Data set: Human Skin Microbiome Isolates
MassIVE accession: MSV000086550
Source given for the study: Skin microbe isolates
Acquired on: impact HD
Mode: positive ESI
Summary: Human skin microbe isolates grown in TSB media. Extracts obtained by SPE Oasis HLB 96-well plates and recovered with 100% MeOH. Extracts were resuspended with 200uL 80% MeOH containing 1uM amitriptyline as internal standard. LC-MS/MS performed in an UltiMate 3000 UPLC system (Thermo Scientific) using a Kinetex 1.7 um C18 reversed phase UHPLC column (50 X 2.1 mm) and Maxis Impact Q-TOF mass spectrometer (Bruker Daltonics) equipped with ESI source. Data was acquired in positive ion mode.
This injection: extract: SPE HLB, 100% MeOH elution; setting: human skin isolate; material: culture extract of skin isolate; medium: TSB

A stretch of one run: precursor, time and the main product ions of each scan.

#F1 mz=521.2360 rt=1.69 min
strong (>30%): 261.109
medium (5-30%): 262.112 136.051 155.059
weak (<5%): 233.112 107.021

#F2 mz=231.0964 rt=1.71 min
strong (>30%): 158.074 143.049 168.059
medium (5-30%): 130.039 154.042 156.058 144.056 157.066 146.036 118.039 159.077 167.052 169.065
weak (<5%): 117.032

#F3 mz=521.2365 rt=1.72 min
strong (>30%): 261.109
medium (5-30%): 262.112 136.051 155.059 233.113
weak (<5%): 107.021 70.031 280.083

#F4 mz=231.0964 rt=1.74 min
strong (>30%): 158.074 143.049 168.059
medium (5-30%): 130.039 154.042 144.055 156.058 157.066 146.036 118.038 167.051 169.064 159.077
weak (<5%): 117.031 188.051 170.073

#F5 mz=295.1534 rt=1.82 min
strong (>30%): 136.051
medium (5-30%): 119.022 91.024 137.055
weak (<5%): 129.077 118.038

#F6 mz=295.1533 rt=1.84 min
strong (>30%): 136.051
medium (5-30%): 119.022 91.024 137.054

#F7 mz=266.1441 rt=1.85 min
strong (>30%): 120.054 72.048
medium (5-30%): 166.065 121.058 103.025
weak (<5%): 73.051 130.975 148.989 167.068 84.050

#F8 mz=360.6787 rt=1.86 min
strong (>30%): 110.043 129.077 197.109 116.043 84.049 335.081 70.031
medium (5-30%): 156.054 155.058 176.098 188.048 226.103 86.066 317.070 130.977 223.140 127.062 166.039 181.037 115.061 84.012 337.141

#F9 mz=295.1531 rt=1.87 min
strong (>30%): 136.051
medium (5-30%): 119.022 91.024 137.054

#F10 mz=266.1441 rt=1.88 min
strong (>30%): 120.054 72.047
medium (5-30%): 166.065 121.057 103.025
weak (<5%): 130.975 70.032 110.043

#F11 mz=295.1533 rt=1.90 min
strong (>30%): 136.051
medium (5-30%): 119.022 91.024 137.054

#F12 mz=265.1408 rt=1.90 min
strong (>30%): 120.054 72.047
medium (5-30%): 166.064 103.025 121.058
weak (<5%): 107.021 130.975 110.044 136.050 70.031 131.024

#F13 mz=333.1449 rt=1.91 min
strong (>30%): 188.051 146.036
medium (5-30%): 159.069 189.054 187.124 101.042 144.057 205.078 132.055 130.040 118.038 147.040
weak (<5%): 86.065 160.071 170.039 143.095

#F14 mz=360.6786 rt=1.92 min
strong (>30%): 110.043 129.077 116.043 197.110 156.053
medium (5-30%): 70.031 244.113 84.049 226.103 86.065 148.987 223.138 176.097 188.048 235.102 127.060 143.059 337.140 86.029 215.065 84.014 136.053

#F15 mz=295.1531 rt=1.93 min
strong (>30%): 136.051
medium (5-30%): 119.022 91.024 137.054

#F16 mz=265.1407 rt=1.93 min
strong (>30%): 120.054 72.047
medium (5-30%): 166.065 103.024 91.023 146.072 121.057
weak (<5%): 148.990 149.036 73.051 131.025 130.976

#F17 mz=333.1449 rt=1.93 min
strong (>30%): 188.051 146.037
medium (5-30%): 159.069 101.042 205.079 189.054 144.057 132.056 170.039 118.038
weak (<5%): 187.124 130.039 84.050

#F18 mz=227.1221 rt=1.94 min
strong (>30%): 158.074 143.049 170.047 125.045 227.122 86.028 168.060 136.087 181.077 130.038 86.065 124.993
medium (5-30%): 114.063 199.125 70.032 153.116 134.999 114.027 153.079 122.997 167.053 116.985

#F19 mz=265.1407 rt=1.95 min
strong (>30%): 120.054 72.047
medium (5-30%): 166.065 103.025 146.073 121.056
weak (<5%): 107.021 70.031 84.049 91.024 148.988 130.978 110.043 73.050

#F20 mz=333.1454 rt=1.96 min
strong (>30%): 188.051 146.036
medium (5-30%): 159.069 144.057 189.055 101.042 132.055 205.078 118.037 187.124
weak (<5%): 147.039 130.040 170.039 160.071

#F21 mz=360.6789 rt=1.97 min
strong (>30%): 110.044 129.077 116.044 84.049 70.031
medium (5-30%): 156.055 188.051 86.066 120.054 251.135 86.028 155.059 197.110 176.097 166.039 235.104 143.094 84.014 115.058 136.050 226.098 127.060

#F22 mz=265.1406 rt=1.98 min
strong (>30%): 120.054 72.047
medium (5-30%): 166.065 146.073 103.026 116.043 121.056 130.977 110.043
weak (<5%): 70.031 91.024 129.077 133.039 136.052 175.065 84.049 131.023 130.040

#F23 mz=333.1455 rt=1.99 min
strong (>30%): 188.051 146.036
medium (5-30%): 159.069 144.057 189.055 205.078 132.056 101.042 170.039 118.038
weak (<5%): 187.123 147.039 130.039 120.055

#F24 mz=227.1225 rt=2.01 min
strong (>30%): 227.122 125.045 86.029 136.087 114.064 114.027 181.077 170.047 199.125
medium (5-30%): 68.015 72.011 86.066 153.115 153.079 143.057 70.032 154.099 92.990 84.013 80.018 130.976 182.096

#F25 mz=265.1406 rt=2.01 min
strong (>30%): 120.054 72.047
medium (5-30%): 146.073 121.057 166.065 116.043 91.024 84.050 103.025 110.043
weak (<5%): 130.975 120.029 131.025 167.002

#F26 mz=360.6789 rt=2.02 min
strong (>30%): 129.077 110.043 116.044 156.057 84.049 70.032 176.098
medium (5-30%): 188.051 115.059 86.065 127.062 120.055 226.103 72.047 155.059 251.135 227.124 244.116 249.108 175.099 169.112 130.039

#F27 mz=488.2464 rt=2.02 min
strong (>30%): 244.114 341.171 120.055 217.116 245.113 136.051 147.053
medium (5-30%): 70.032 342.175 227.122 129.076 171.056 155.059 115.060 86.030 218.118 295.153 143.092 246.116 143.057 195.096 187.051

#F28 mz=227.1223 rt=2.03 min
strong (>30%): 227.122 86.029 125.045 136.087 114.027 170.047 114.064
medium (5-30%): 199.125 181.076 68.016 153.116 153.079 72.011 86.065 143.057 154.100 70.032 92.990 210.094 126.029 153.043 182.098

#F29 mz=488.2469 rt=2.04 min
strong (>30%): 244.114 341.172 120.054 217.117 245.114
medium (5-30%): 129.076 136.050 147.053 70.032 227.121 342.175 155.058 265.142 130.024 171.056 127.060 227.087 261.108 84.049 115.058 86.029 86.064

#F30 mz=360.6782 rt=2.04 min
strong (>30%): 110.043 129.077 116.043 156.054
medium (5-30%): 226.102 227.122 84.050 155.058 86.066 120.055 176.096 70.031 223.139 136.050 127.060 141.078 333.131 235.101 253.117 249.108 188.051 166.038

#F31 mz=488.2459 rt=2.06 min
strong (>30%): 244.114 341.173 120.054 217.116 245.114 70.031 147.053
medium (5-30%): 129.077 136.052 171.055 342.175 227.123 143.093 127.061 155.059 115.059 86.064 86.029 218.119 488.246 130.024 227.087

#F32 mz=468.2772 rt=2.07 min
strong (>30%): 181.077 468.275 193.078 129.076 136.051 147.089 197.110 227.122 209.074 225.107 155.058 70.032 86.065 127.060 130.060
medium (5-30%): 84.049 86.028 115.059 221.074 260.183 182.083 143.058

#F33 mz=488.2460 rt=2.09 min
strong (>30%): 244.114 341.173 120.054 217.117 70.032 245.113
medium (5-30%): 129.076 147.053 136.051 155.058 342.176 171.056 127.061 143.057 115.059 227.123 86.029 130.025 143.095 488.245 227.087 110.044

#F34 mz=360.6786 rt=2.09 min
strong (>30%): 129.077 110.044 116.044 84.049 70.031
medium (5-30%): 156.057 176.097 251.137 84.013 227.121 86.065 235.100 245.114 188.051 181.079 249.114 244.115 226.101 120.054 171.056 169.077 155.059

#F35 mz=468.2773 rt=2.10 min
strong (>30%): 181.076 468.276 129.076 197.109 193.077 209.074 147.088 136.051 227.123 130.061 86.065
medium (5-30%): 225.106 155.059 70.032 84.050 171.055 127.060 221.075 110.042 130.976 210.077 129.040

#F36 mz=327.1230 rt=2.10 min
strong (>30%): 136.051 120.054 107.021
medium (5-30%): 70.032 119.022 110.043 280.152 114.015 221.076 84.050 129.077 137.053 116.043 86.066 91.025 183.130 103.027 98.947 115.058 165.034 112.057
weak (<5%): 72.048

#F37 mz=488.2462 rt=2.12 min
strong (>30%): 244.114 341.172 120.054 217.116 70.032 147.053 245.114
medium (5-30%): 129.076 155.059 136.051 171.054 127.061 115.059 342.174 86.029 218.119 143.057 110.043 143.094 488.245 227.087 227.123

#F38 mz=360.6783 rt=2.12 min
strong (>30%): 110.043 129.076 116.043 84.049 156.056
medium (5-30%): 70.032 251.134 155.059 86.065 84.013 176.098 215.064 86.029 115.060 166.040 127.060 253.114 226.103 169.078 136.051 188.050 120.054

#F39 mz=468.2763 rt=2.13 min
strong (>30%): 181.077 468.277 129.077 209.074 197.109 227.122 136.051 193.078 70.032 155.059 147.089 86.065 130.061
medium (5-30%): 225.107 127.060 243.119 171.055 260.181 86.028 221.075 110.044 189.067

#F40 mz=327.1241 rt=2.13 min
strong (>30%): 120.054 136.051
medium (5-30%): 107.021 70.032 129.077 110.043 86.065 280.153 84.050 165.033 103.025 91.024 116.043 119.022 114.015 183.128
weak (<5%): 169.053 146.036 137.056 229.140 127.060 115.059

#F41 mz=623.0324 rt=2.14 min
strong (>30%): 540.003 623.031 477.985 558.014
medium (5-30%): 393.963 475.989 455.982 413.970 415.966 331.943 351.951 541.007 457.979 289.931 353.949 290.915
weak (<5%): 269.923 291.926 287.935 311.935 395.960 333.939

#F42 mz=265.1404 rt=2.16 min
strong (>30%): 120.054 146.073
medium (5-30%): 116.044 70.032 110.043 121.058 103.025 84.049 129.077 72.047 192.083 91.024
weak (<5%): 105.042 156.053 131.024 130.040 130.978 164.962

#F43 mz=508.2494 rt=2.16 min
strong (>30%): 110.043 227.097 508.249 391.201
medium (5-30%): 209.084 419.196 136.051 155.059 129.077 86.065 171.055 127.061 115.060 70.032 111.046 392.204 143.058 189.068 228.099 86.029 156.054 226.101

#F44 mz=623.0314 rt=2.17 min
strong (>30%): 540.003 623.031 477.985 558.015
medium (5-30%): 393.963 475.989 455.983 413.970 415.967 331.944 541.008 351.950 289.931 457.977 286.128 189.067
weak (<5%): 333.938 171.055 395.957 478.986 269.924 290.916

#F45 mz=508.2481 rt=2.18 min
strong (>30%): 110.043 227.097 508.248 391.202
medium (5-30%): 419.197 171.055 129.077 155.058 86.065 70.031 209.086 127.061 189.066 111.047 86.029 392.205 156.054 226.101 228.100 136.051 213.105 143.057

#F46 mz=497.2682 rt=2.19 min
strong (>30%): 230.097 155.059 127.061
medium (5-30%): 213.069 70.032 231.100 129.076 169.112 244.113 226.102 171.055 156.060 301.138 115.059 497.267 143.057 133.035 212.123 189.067 86.029 136.050 269.147

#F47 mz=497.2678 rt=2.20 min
strong (>30%): 230.096 155.058 127.061
medium (5-30%): 70.032 213.070 129.077 231.100 171.056 212.122 133.035 497.268 244.114 226.102 169.112 301.139 156.061 86.028 115.060 240.154 189.067 86.066 227.122

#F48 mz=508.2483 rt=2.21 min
strong (>30%): 110.043 227.097 508.248 391.200
medium (5-30%): 129.076 171.055 155.058 86.065 419.195 127.060 209.084 310.166 86.029 213.105 143.058 115.060 189.069 226.103 70.032 392.203 228.100 407.221

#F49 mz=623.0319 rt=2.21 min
strong (>30%): 540.004 623.031 477.985 558.015
medium (5-30%): 393.963 475.990 455.982 415.966 413.970 331.945 286.128 541.006 351.951 289.931 171.055 457.978 189.067 155.058 129.076 353.946 456.205
weak (<5%): 287.935

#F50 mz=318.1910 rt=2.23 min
strong (>30%): 159.090
medium (5-30%): 114.064 72.047 160.093 129.076
weak (<5%): 86.065 84.049 110.043 87.024

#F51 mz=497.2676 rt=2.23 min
strong (>30%): 230.097 155.059 127.061
medium (5-30%): 70.032 213.069 129.077 231.101 171.055 212.121 115.059 169.112 226.101 244.114 133.035 189.067 156.060 497.268 86.029 143.058 86.065 301.142
weak (<5%): 197.109

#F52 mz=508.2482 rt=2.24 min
strong (>30%): 110.043 227.097 508.247 391.201
medium (5-30%): 155.059 171.055 129.077 419.198 70.032 310.165 127.060 213.106 209.085 143.058 86.065 226.102 183.130 115.059 156.056 407.221 189.067 169.113

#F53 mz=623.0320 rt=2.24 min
strong (>30%): 540.003 623.031 477.985
medium (5-30%): 558.014 475.990 393.964 455.982 413.970 415.965 286.128 331.943 541.006 171.054 351.952 189.067 456.203 457.979 289.930 155.059
weak (<5%): 373.957 395.961 290.916

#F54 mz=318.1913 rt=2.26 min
strong (>30%): 159.090
medium (5-30%): 114.064 72.047 160.093 86.065
weak (<5%): 129.077 87.024 84.049

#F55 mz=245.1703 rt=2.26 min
strong (>30%): 86.065
medium (5-30%): 84.013 120.054 70.031 84.049 69.036 154.051
weak (<5%): 103.025 87.068 110.043 132.077 130.025 121.057

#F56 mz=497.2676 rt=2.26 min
strong (>30%): 230.097 155.058 127.061
medium (5-30%): 70.031 231.100 129.077 213.070 171.055 156.060 189.067 169.113 115.059 133.036 143.057 226.101 86.065 497.269 169.076 86.029 244.113 212.122 240.155

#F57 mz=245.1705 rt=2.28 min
strong (>30%): 86.065
medium (5-30%): 120.054 84.013 69.036 70.031 103.026 84.049
weak (<5%): 87.069 110.043

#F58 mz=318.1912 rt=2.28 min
strong (>30%): 159.090
medium (5-30%): 114.064 72.048 86.065 129.076 84.049
weak (<5%): 87.025 110.044 160.095

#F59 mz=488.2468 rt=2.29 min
strong (>30%): 244.114 341.172 120.054 217.116 245.114 147.052
medium (5-30%): 70.031 342.175 129.076 183.129 171.056 155.058 127.060 227.087 86.029 130.024 488.246 115.059 86.066 218.119 126.028 143.093

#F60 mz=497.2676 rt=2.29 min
strong (>30%): 230.097 155.059 127.061
medium (5-30%): 70.031 129.076 213.068 171.055 231.101 189.067 86.029 115.059 143.057 133.036 156.059 143.094 86.065 226.102 84.050 197.074 169.112 226.139 186.104

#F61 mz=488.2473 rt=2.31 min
strong (>30%): 244.114 341.172 147.053 120.054 183.129 217.116 342.174 70.031 245.114
medium (5-30%): 357.204 104.024 488.248 129.077 260.146 211.126 201.087 130.024 171.055 229.084 155.059 127.060 86.065

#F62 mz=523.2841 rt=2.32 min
strong (>30%): 238.103 495.289 523.285 420.254 210.106 153.079 96.051 155.059 129.076 183.129 448.250 496.290 127.061 171.055 70.031
medium (5-30%): 286.164 392.257 421.257 189.068 86.029 143.093 239.105

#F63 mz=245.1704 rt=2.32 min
strong (>30%): 86.065 120.054
medium (5-30%): 84.013 70.032 130.025 84.051 110.042 98.030 228.084 104.023 69.037 103.025 181.076 154.051
weak (<5%): 87.069 217.116 121.057 197.110 129.077 183.127 115.060
